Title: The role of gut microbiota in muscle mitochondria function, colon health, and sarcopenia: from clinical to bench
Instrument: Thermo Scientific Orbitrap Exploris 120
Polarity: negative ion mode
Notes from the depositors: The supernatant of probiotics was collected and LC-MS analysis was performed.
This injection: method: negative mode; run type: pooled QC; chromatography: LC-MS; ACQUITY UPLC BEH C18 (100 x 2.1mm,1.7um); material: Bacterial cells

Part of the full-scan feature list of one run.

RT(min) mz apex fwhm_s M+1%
3.51 180.1 5.5e5 6 -
3.51 287.1 5.3e5 7 -
3.51 210.1 5.2e5 3 -
3.51 378.1 4.9e5 3 -
3.51 279.6 4.8e5 3 -
3.51 705.3 4.6e5 3 -
3.51 466.2 4.6e5 2 -
3.51 75.0 4.3e5 10 -
3.51 339.1 4.2e5 3 -
3.51 211.1 4.1e5 3 -
3.51 239.1 3.6e5 2 -
3.51 582.2 3.4e5 3 -
3.51 326.1 3.0e5 6 -
3.51 420.2 3.0e5 2 -
3.51 264.1 2.8e5 7 -
3.51 386.2 2.6e5 2 -
3.51 379.1 2.3e5 3 -
3.51 513.8 2.1e5 5 -
3.51 538.3 1.9e5 7 -
3.51 683.4 1.9e5 5 -
3.51 528.3 1.6e5 11 -
3.52 281.1 2.2e6 4 -
3.52 523.2 1.8e6 3 23
3.52 512.3 1.7e6 3 33
3.52 374.2 1.6e6 3 -
3.52 445.2 1.5e6 3 24
3.52 363.1 1.0e6 3 -
3.52 688.3 9.8e5 4 42
3.52 278.1 4.9e5 7 -
3.52 319.1 4.6e5 3 -
3.52 412.7 3.9e5 3 -
3.52 657.3 3.6e5 5 20
3.52 624.3 3.4e5 7 40
3.52 333.1 3.3e5 6 -
3.52 453.2 2.9e5 3 -
3.52 185.1 2.2e5 6 -
3.52 555.2 1.9e5 4 -
3.52 539.3 1.9e5 8 -
3.52 770.4 1.9e5 3 -
3.52 547.3 1.8e5 3 -
3.54 369.2 2.0e6 3 -
3.54 272.2 1.7e6 3 -
3.54 128.0 9.0e5 6 -
3.54 227.1 8.2e5 5 -
3.54 273.1 7.5e5 7 -
3.54 516.2 6.5e5 3 -
3.54 544.2 6.3e5 3 -
3.54 605.3 6.1e5 3 -
3.54 1028.5 5.8e5 4 -
3.54 255.2 5.7e5 6 -
3.54 332.7 4.5e5 5 -
3.54 590.3 3.8e5 5 -
3.54 338.1 3.2e5 4 -
3.54 415.2 3.0e5 7 -
3.54 471.2 2.7e5 3 -
3.54 323.1 2.4e5 3 -
3.54 391.2 2.0e5 3 -
3.54 630.3 1.8e5 4 -
3.54 336.1 1.7e5 8 -
3.55 1006.6 1.7e6 3 56
3.55 715.3 5.3e5 3 44
3.55 184.1 3.1e5 3 -
3.55 144.1 2.7e5 4 -
3.55 655.3 2.6e5 5 -
3.55 358.1 2.2e5 11 -
3.55 600.3 1.8e5 8 -
3.55 182.0 1.7e5 4 -
3.55 490.2 1.3e5 5 -
3.56 246.1 2.7e6 5 26
3.56 525.2 2.2e6 3 28
3.56 351.1 1.7e6 5 -
3.56 428.2 8.9e5 3 -
3.56 221.1 5.2e5 5 -
3.56 199.0 5.0e5 3 -
3.56 215.1 4.9e5 3 -
3.56 256.1 4.6e5 4 -
3.56 359.2 4.5e5 3 -
3.56 581.3 3.7e5 6 -
3.56 1041.6 3.5e5 3 73
3.56 1042.1 3.1e5 5 -
3.56 283.3 3.0e5 8 -
3.56 275.1 2.8e5 5 -
3.56 400.2 2.7e5 4 -
3.56 328.1 2.6e5 5 -
3.56 375.7 2.1e5 3 -
3.56 660.3 2.1e5 6 -
3.56 493.2 2.0e5 5 -
3.56 619.8 2.0e5 5 -
3.56 533.2 1.5e5 4 -
3.56 555.4 1.4e5 4 -
3.56 327.1 1.2e5 8 -
3.57 190.1 2.6e6 7 -
3.57 156.0 1.9e6 3 -
3.57 823.9 1.4e6 3 49
3.57 824.4 1.1e6 3 15
3.57 230.1 9.0e5 8 -
3.57 285.1 8.7e5 3 -
3.57 299.1 7.8e5 3 -
3.57 577.3 6.2e5 4 -
3.57 458.2 5.4e5 3 -
3.57 519.3 5.4e5 7 28
3.57 455.2 4.9e5 3 -
3.57 511.2 4.4e5 5 -
3.57 703.3 4.2e5 5 34
3.57 329.1 4.2e5 5 -
3.57 557.3 3.8e5 3 51
3.57 279.1 3.0e5 4 -
3.57 859.4 2.9e5 3 -
3.57 858.9 2.6e5 3 -
3.57 654.4 2.6e5 3 -
3.57 556.2 2.4e5 11 -
3.57 146.0 2.3e5 12 -
3.57 238.1 2.1e5 3 -
3.57 98.0 2.1e5 17 -
3.57 86.0 2.0e5 5 -
3.57 135.0 1.9e5 6 -
3.57 91.0 1.5e5 15 -
3.57 738.3 1.4e5 3 -
3.57 390.2 1.2e5 5 -
3.57 1127.1 1.0e5 4 -
3.58 586.3 2.4e6 5 -
3.58 172.1 2.3e6 3 -
3.58 370.2 1.5e6 3 -
3.58 542.3 1.4e6 3 15
3.58 422.2 1.0e6 7 -
3.58 251.1 8.4e5 3 -
3.58 549.3 4.8e5 3 40
3.58 289.1 4.5e5 7 -
3.58 668.3 4.5e5 7 43
3.58 577.8 3.6e5 3 -
3.58 419.7 3.2e5 3 -
3.58 300.1 3.0e5 5 -
3.58 495.2 2.8e5 9 -
3.58 383.2 2.2e5 3 -
3.58 529.2 2.2e5 7 -
3.58 214.0 1.6e5 9 -
3.58 794.4 1.0e5 3 70
3.59 626.3 1.7e6 3 29
3.59 267.1 1.0e6 4 -
3.59 100.0 9.4e5 3 -
3.59 168.0 5.4e5 4 -
3.59 301.1 5.1e5 3 -
3.59 757.4 4.4e5 3 -
3.59 991.5 3.0e5 3 -
3.59 568.3 2.0e5 3 -
3.59 684.3 1.7e5 7 -
3.59 495.7 1.4e5 3 -
3.59 454.3 1.4e5 3 -
3.59 819.4 1.1e5 5 -
3.60 414.2 1.2e6 3 -
3.60 309.1 9.3e5 3 12
3.60 254.1 7.6e5 3 -
3.60 457.2 6.7e5 6 -
3.60 632.2 4.7e5 3 -
3.60 635.3 4.3e5 5 -
3.60 611.3 2.6e5 5 -
3.60 884.4 1.4e5 4 -
3.61 356.1 2.5e6 4 -
3.61 303.1 2.2e6 3 12
3.61 228.1 1.7e6 3 9
3.61 157.0 1.7e6 3 -
3.61 360.2 1.6e6 4 -
3.61 307.1 1.5e6 5 -
3.61 676.3 1.2e6 5 -
3.61 282.1 1.1e6 3 -
3.61 401.1 9.7e5 3 21
3.61 672.3 6.6e5 3 34
3.61 236.1 3.4e5 3 -
3.61 676.8 3.2e5 3 -
3.61 413.1 3.0e5 10 -
3.61 338.1 2.6e5 5 -
3.61 801.9 2.4e5 3 -
3.61 580.3 2.2e5 3 -
3.61 538.8 1.9e5 4 -
3.61 1126.6 1.3e5 4 -
3.61 83.6 1.2e5 3 -
3.61 786.9 1.2e5 5 -
3.62 376.7 2.1e6 3 -
3.62 427.2 9.4e5 3 -
3.62 209.1 6.9e5 5 -
3.62 240.1 6.0e5 3 -
3.62 263.1 5.6e5 3 -
3.62 775.4 3.4e5 4 58
3.62 546.2 3.2e5 3 -
3.62 545.2 3.1e5 3 -
3.62 713.3 2.7e5 3 -
3.62 485.2 2.5e5 7 -
3.62 183.0 2.5e5 7 -
3.62 537.2 2.3e5 3 -
3.62 494.7 1.8e5 3 -
3.62 739.4 1.7e5 3 -
3.62 649.3 1.1e5 5 -
3.62 868.8 1.0e5 3 -
3.63 375.2 1.9e6 3 -
3.63 112.0 1.4e6 4 -
3.63 305.6 1.3e6 3 -
3.63 348.1 1.0e6 3 -
3.63 375.7 7.1e5 2 -
3.63 306.1 4.7e5 3 -
3.63 633.3 4.7e5 3 -
3.63 329.2 3.6e5 3 -
3.63 541.2 3.3e5 10 -
3.63 554.3 2.9e5 3 -
3.63 733.3 2.5e5 2 -
3.63 392.2 2.3e5 3 -
3.63 773.3 2.2e5 2 -
3.63 869.1 1.6e5 3 -
3.63 829.4 1.1e5 6 -
3.63 412.2 9.1e4 10 -
3.65 258.1 1.3e6 4 -
3.65 497.2 8.8e5 3 21
3.65 205.0 7.4e5 4 -
3.65 295.1 6.3e5 3 -
3.65 431.2 4.7e5 6 22
3.65 722.9 4.6e5 4 -
3.65 421.7 3.5e5 2 -
3.65 774.4 3.3e5 3 -
3.65 774.9 3.0e5 3 -
3.65 583.8 2.6e5 4 -
3.65 852.4 2.0e5 4 -
3.65 281.2 1.3e5 8 -
3.66 262.1 2.7e6 3 -
3.66 475.2 1.0e6 3 30
3.66 217.0 9.7e5 3 -
3.66 125.0 8.3e5 3 -
3.66 381.2 7.7e5 6 -
3.66 571.1 6.9e5 3 -
3.66 417.2 6.6e5 10 21
3.66 276.1 6.6e5 4 -
3.66 333.1 5.6e5 3 33
3.66 129.0 5.0e5 5 -
3.66 486.3 3.7e5 4 -
3.66 368.1 3.7e5 3 -
3.66 382.1 3.5e5 4 -
3.66 723.4 3.4e5 4 31
3.66 492.2 3.2e5 5 -
3.66 305.1 2.9e5 3 -
3.66 547.3 2.3e5 4 -
3.66 140.0 2.3e5 6 -
3.66 671.3 2.2e5 3 -
3.66 590.8 2.1e5 5 -
3.66 237.1 1.8e5 3 -
3.66 536.2 1.6e5 8 -
3.66 522.2 1.4e5 6 -
3.66 844.4 1.2e5 7 -
3.66 397.2 1.2e5 3 -
3.67 113.0 2.4e6 3 -
3.67 302.1 1.6e6 7 -
3.67 275.1 1.1e6 3 -
3.67 143.0 9.6e5 3 -
3.67 550.3 9.0e5 3 27
3.67 337.1 7.9e5 6 -
3.67 484.2 7.5e5 3 -
3.67 251.1 7.4e5 3 -
3.67 308.1 7.0e5 4 -
3.67 285.1 5.9e5 3 -
3.67 225.1 5.9e5 3 -
3.67 699.3 5.2e5 3 58
3.67 248.0 5.0e5 5 -
3.67 349.1 4.9e5 4 -
3.67 439.2 4.9e5 3 -
3.67 257.1 4.2e5 4 -
3.67 361.1 3.4e5 7 -
3.67 268.1 3.4e5 7 -
3.67 95.0 3.3e5 4 -
3.67 447.2 3.1e5 7 -
3.67 478.2 1.8e5 4 -
3.67 408.2 1.6e5 5 -
3.67 153.0 1.6e5 5 -
3.67 75.3 1.5e5 3 -
3.67 521.2 1.5e5 6 -
3.67 171.1 1.2e5 3 -
3.67 297.2 9.3e4 11 -
3.68 403.1 2.4e6 3 20
3.68 373.2 2.0e6 5 -
3.68 576.2 1.4e6 3 23
3.68 280.1 1.1e6 4 23
3.68 548.1 1.0e6 3 25
3.68 186.0 6.4e5 3 -
3.68 227.1 5.9e5 3 -
3.68 201.1 5.7e5 3 -
3.68 279.1 5.6e5 3 -
3.68 203.1 3.6e5 5 -
3.68 840.4 3.5e5 3 42
3.68 995.5 3.0e5 4 62
3.68 504.2 2.9e5 3 -
3.68 465.2 2.7e5 3 -
3.68 72.0 2.7e5 3 -
3.68 315.0 2.5e5 6 -
3.68 488.2 2.5e5 7 -
3.68 284.1 2.4e5 13 -
3.68 710.3 2.2e5 3 -
3.68 582.3 1.9e5 5 -
3.68 367.7 1.5e5 3 -
3.68 206.1 1.5e5 7 -
3.68 867.9 1.2e5 5 -
3.68 174.1 1.1e5 3 -
3.68 591.3 1.0e5 7 -
3.68 497.7 9.7e4 5 -
3.69 569.3 1.6e6 3 35
3.69 421.2 1.5e6 7 -
3.69 218.0 1.1e6 4 -
3.69 419.7 6.5e5 3 -
3.69 255.2 6.1e5 11 -
3.69 297.1 5.0e5 5 -
3.69 309.1 4.4e5 3 -
3.69 656.3 4.1e5 4 -
3.69 413.2 3.2e5 7 -
3.69 688.3 2.9e5 4 -
3.69 252.1 2.9e5 3 -
3.69 208.1 2.6e5 4 -
3.69 298.1 2.4e5 3 -
3.69 166.0 2.0e5 3 -
3.69 426.7 1.9e5 3 -
3.69 707.3 1.1e5 6 -
3.69 136.1 9.2e4 3 -
3.69 535.2 9.0e4 11 -
3.70 595.3 1.0e6 3 33
3.70 853.4 5.6e5 3 38
3.70 474.2 3.9e5 5 -
3.70 440.7 2.7e5 3 -
3.70 396.2 2.6e5 7 -
3.70 122.1 2.3e5 5 -
3.70 274.1 1.9e5 7 -
3.70 745.4 1.5e5 3 -
3.70 882.4 1.4e5 3 -
3.71 405.2 2.1e6 3 -
3.71 811.4 1.6e6 3 47
3.71 405.7 8.2e5 4 -
3.71 316.5 5.3e5 3 -
3.71 624.3 3.1e5 3 -
3.71 634.2 2.7e5 8 -
3.71 137.0 2.6e5 5 -
3.71 139.0 2.0e5 5 -
3.71 831.9 2.0e5 5 49
3.71 539.7 1.7e5 4 -
3.71 992.4 9.8e4 3 -
3.71 108.1 9.6e4 5 -
3.72 470.2 1.3e6 5 -
3.72 489.2 1.1e6 4 26
3.72 611.1 9.3e5 3 24
3.72 568.3 4.7e5 5 -
3.72 566.3 2.6e5 3 -
3.72 648.4 2.4e5 3 -
3.72 169.0 2.1e5 3 -
3.72 182.0 1.6e5 5 -
3.72 923.6 1.5e5 4 -
3.72 828.4 1.5e5 4 -
3.72 1080.5 1.1e5 3 -
3.72 741.4 9.8e4 4 -
3.72 413.7 9.8e4 5 -
3.74 523.3 7.5e5 5 -
3.74 272.2 6.5e5 3 -
3.74 386.2 5.8e5 3 -
3.74 278.1 4.9e5 3 -
3.74 674.8 4.4e5 3 44
3.74 517.2 4.2e5 7 -
3.74 598.8 3.6e5 6 42
3.74 675.3 3.5e5 3 -
3.74 371.2 2.2e5 5 -
3.74 648.9 2.0e5 3 -
3.74 414.2 1.4e5 3 -
3.74 721.3 1.2e5 3 -
3.74 833.4 1.2e5 6 71
3.74 637.3 1.1e5 4 -
3.74 741.9 9.1e4 3 -
3.75 204.1 4.9e5 3 -
3.75 443.7 4.0e5 3 -
3.75 542.2 2.1e5 9 -
3.75 426.2 1.5e5 12 -
3.75 771.4 1.3e5 5 -
3.75 365.1 1.2e5 11 -
3.75 636.8 1.1e5 4 -
3.75 217.1 1.0e5 4 -
3.75 888.4 1.0e5 3 -
3.76 444.2 1.6e6 4 26
3.76 722.3 1.6e6 3 38
3.76 531.2 1.6e6 3 -
3.76 588.1 1.4e6 3 22
3.76 246.1 1.4e6 5 -
3.76 360.6 1.2e6 3 -
3.76 501.3 4.5e5 3 -
3.76 361.1 4.2e5 3 -
3.76 326.1 4.0e5 5 -
3.76 430.2 4.0e5 9 -
3.76 285.1 3.4e5 3 -
3.76 621.3 1.5e5 3 -
3.76 673.3 1.4e5 3 -
3.76 845.4 1.3e5 3 -
3.77 121.0 1.5e6 3 -
3.77 202.0 4.4e5 3 -
3.77 419.2 4.2e5 3 -
3.77 90.0 3.0e5 7 -
3.77 481.1 2.6e5 4 -
3.77 554.2 2.1e5 3 -
3.78 415.1 1.5e6 3 -
3.78 439.2 1.3e6 3 25
3.78 355.1 8.2e5 3 -
3.78 374.1 6.9e5 3 -
3.78 611.3 6.0e5 3 -
